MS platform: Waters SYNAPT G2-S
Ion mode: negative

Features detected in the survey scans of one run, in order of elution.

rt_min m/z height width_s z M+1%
4.98 695.175 6.4e2 16 - -
4.98 179.070 4.3e2 5 - -
4.98 289.067 4.2e2 8 - -
4.98 237.114 4.2e2 4 - -
4.98 123.044 4.0e2 6 - -
4.98 443.194 3.9e2 9 - -
4.98 197.118 3.7e2 12 - -
4.98 135.081 3.4e2 9 - -
4.98 299.023 3.3e2 5 - -
4.98 351.193 2.8e2 8 - -
4.98 529.066 2.7e2 10 - -
4.98 280.064 2.7e2 19 - -
4.99 268.155 2.8e3 5 - -
4.99 385.187 2.4e3 6 - -
4.99 391.104 1.1e3 7 - -
4.99 381.228 1.1e3 6 - -
4.99 236.092 5.6e2 45 - -
4.99 246.077 5.2e2 6 - -
4.99 455.191 3.6e2 9 - -
4.99 218.082 2.9e2 6 - -
5.01 215.107 2.9e3 6 1 15
5.01 327.085 9.7e2 5 1 24
5.01 759.253 3.0e2 7 - -
5.01 285.008 2.8e2 13 - -
5.03 409.149 1.6e3 5 1 19
5.03 227.108 1.2e3 3 - -
5.03 483.105 9.9e2 7 - -
5.03 245.119 9.1e2 5 - -
5.03 393.158 8.0e2 6 - -
5.03 269.139 5.1e2 5 - -
5.03 305.064 4.9e2 4 - -
5.03 571.206 3.1e2 4 - -
5.04 284.151 2.3e3 6 1 26
5.04 286.166 7.5e2 5 - -
5.04 347.186 5.9e2 4 - -
5.04 271.155 4.7e2 13 - -
5.04 515.087 4.4e2 13 - -
5.04 505.087 3.9e2 7 - -
5.04 242.086 3.1e2 5 - -
5.04 495.190 3.0e2 4 - -
5.04 285.133 2.8e2 6 - -
5.06 324.142 1.5e3 4 - -
5.06 457.079 1.2e3 6 1 33
5.06 431.230 6.7e2 5 1 29
5.06 197.082 6.3e2 5 - -
5.06 425.144 4.1e2 9 - -
5.06 401.183 3.0e2 7 - -
5.06 276.088 2.9e2 4 - -
5.06 146.961 2.7e2 19 - -
5.06 285.135 2.6e2 21 - -
5.08 323.136 1.6e3 5 - -
5.08 288.181 1.5e3 4 - -
5.08 525.270 6.4e2 4 - -
5.08 407.193 5.4e2 5 1 39
5.08 402.995 5.0e2 27 - -
5.08 483.055 3.6e2 8 - -
5.08 345.121 3.2e2 4 - -
5.08 206.082 3.1e2 6 - -
5.08 261.113 3.0e2 5 - -
5.08 281.046 2.9e2 7 - -
5.08 484.108 2.6e2 10 - -
5.10 347.207 8.6e2 5 - -
5.10 320.154 7.5e2 5 - -
5.10 373.097 7.2e2 5 - -
5.10 427.198 6.0e2 5 - -
5.10 345.155 5.7e2 9 - -
5.10 270.134 4.0e2 3 - -
5.10 435.225 3.3e2 8 - -
5.11 461.072 1.8e3 8 1 26
5.11 306.136 4.6e2 9 - -
5.13 334.129 7.5e2 12 - -
5.13 289.166 5.8e2 7 - -
5.13 201.113 5.6e2 6 - -
5.13 333.156 3.5e2 9 - -
5.13 718.401 3.3e2 6 - -
5.16 379.143 2.5e3 10 1 20
5.16 381.013 1.5e3 52 - -
5.16 193.035 9.1e2 8 - -
5.16 130.966 6.5e2 23 - -
5.16 305.063 5.0e2 6 - -
5.16 279.081 4.5e2 4 - -
5.16 262.090 3.5e2 11 - -
5.16 116.928 3.0e2 9 - -
5.18 269.045 2.4e3 25 1 20
5.18 361.186 1.9e3 6 1 25
5.18 451.158 1.5e3 7 1 18
5.18 448.220 1.3e3 5 1 31
5.18 240.124 8.5e2 9 - -
5.18 271.117 6.4e2 6 - -
5.18 429.176 5.4e2 10 - -
5.18 157.123 5.3e2 5 - -
5.18 519.145 3.4e2 9 - -
5.18 513.129 3.4e2 10 - -
5.18 357.154 3.2e2 8 - -
5.18 287.057 2.8e2 6 - -
5.19 349.003 4.8e3 28 1 20
5.19 452.196 4.1e3 4 1 22
5.19 375.166 6.7e2 7 - -
5.19 477.139 5.8e2 6 - -
5.19 411.202 3.3e2 8 - -
